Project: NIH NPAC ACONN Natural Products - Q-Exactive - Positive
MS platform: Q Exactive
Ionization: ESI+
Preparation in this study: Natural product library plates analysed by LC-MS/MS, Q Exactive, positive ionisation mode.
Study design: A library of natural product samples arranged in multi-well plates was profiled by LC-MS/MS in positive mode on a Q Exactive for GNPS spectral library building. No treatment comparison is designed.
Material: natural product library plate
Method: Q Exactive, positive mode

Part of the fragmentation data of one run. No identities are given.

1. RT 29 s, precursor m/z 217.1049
W, up to 5%: [199.0035, 180.0270, 174.9855, 156.9754, 156.9552, 144.0808]
M, 5 to 20%: [139.0002, 61.0111]
Vs, over 50%: [217.1048, 157.0110]

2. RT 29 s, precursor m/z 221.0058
W, up to 5%: [184.0182, 160.9524, 145.9787, 142.9914, 137.9710, 119.9605, 101.9500, 79.0214, 61.0111]
M, 5 to 20%: [205.9822, 197.9743, 159.0068]
Vs, over 50%: [221.0058, 161.0023]

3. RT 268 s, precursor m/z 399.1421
W, up to 5%: [55.9530]
Vs, over 50%: [399.1414, 297.0733]

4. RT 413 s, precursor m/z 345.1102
M, 5 to 20%: [327.0964, 197.0203, 65.0476]
S, 20 to 50%: [209.0211]
Vs, over 50%: [345.1095]

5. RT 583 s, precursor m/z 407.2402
W, up to 5%: [373.3089, 328.0723, 185.1237, 150.8850, 145.1205, 101.8923, 77.0370, 69.0703]
M, 5 to 20%: [389.2305, 331.1332, 307.0974, 275.0709]
Vs, over 50%: [407.2401]

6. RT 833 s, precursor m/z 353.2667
W, up to 5%: [284.8064, 163.1473, 126.8652]
M, 5 to 20%: [285.0404, 261.2209, 243.2108, 161.1322, 149.1327, 107.0857, 95.0856, 93.0700, 81.0700, 67.0546]
Vs, over 50%: [353.2659]

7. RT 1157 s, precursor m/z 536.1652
W, up to 5%: [452.1773, 415.0363, 350.9691, 340.7324, 316.3267]
M, 5 to 20%: [359.0283, 344.9766, 283.0305, 281.0511, 239.0951, 223.0623, 149.0444, 91.0574, 73.0471]
S, 20 to 50%: [167.0557]
Vs, over 50%: [299.0619]

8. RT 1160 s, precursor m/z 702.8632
W, up to 5%: [545.3102, 396.1767, 70.0002, 64.9775, 59.0327, 58.0166]
M, 5 to 20%: [362.9258, 91.8696]
S, 20 to 50%: [158.9641, 90.9767]
Vs, over 50%: [226.9514]

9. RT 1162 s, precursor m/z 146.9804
W, up to 5%: [146.9803, 122.0192, 105.9537]
M, 5 to 20%: [142.0254, 97.0076, 64.9276]
Vs, over 50%: [124.0148, 123.9643]

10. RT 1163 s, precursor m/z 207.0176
W, up to 5%: [165.1136, 84.9597]
M, 5 to 20%: [184.0015, 165.9910, 156.9900, 116.9718]
S, 20 to 50%: [133.9745]
Vs, over 50%: [115.9640]
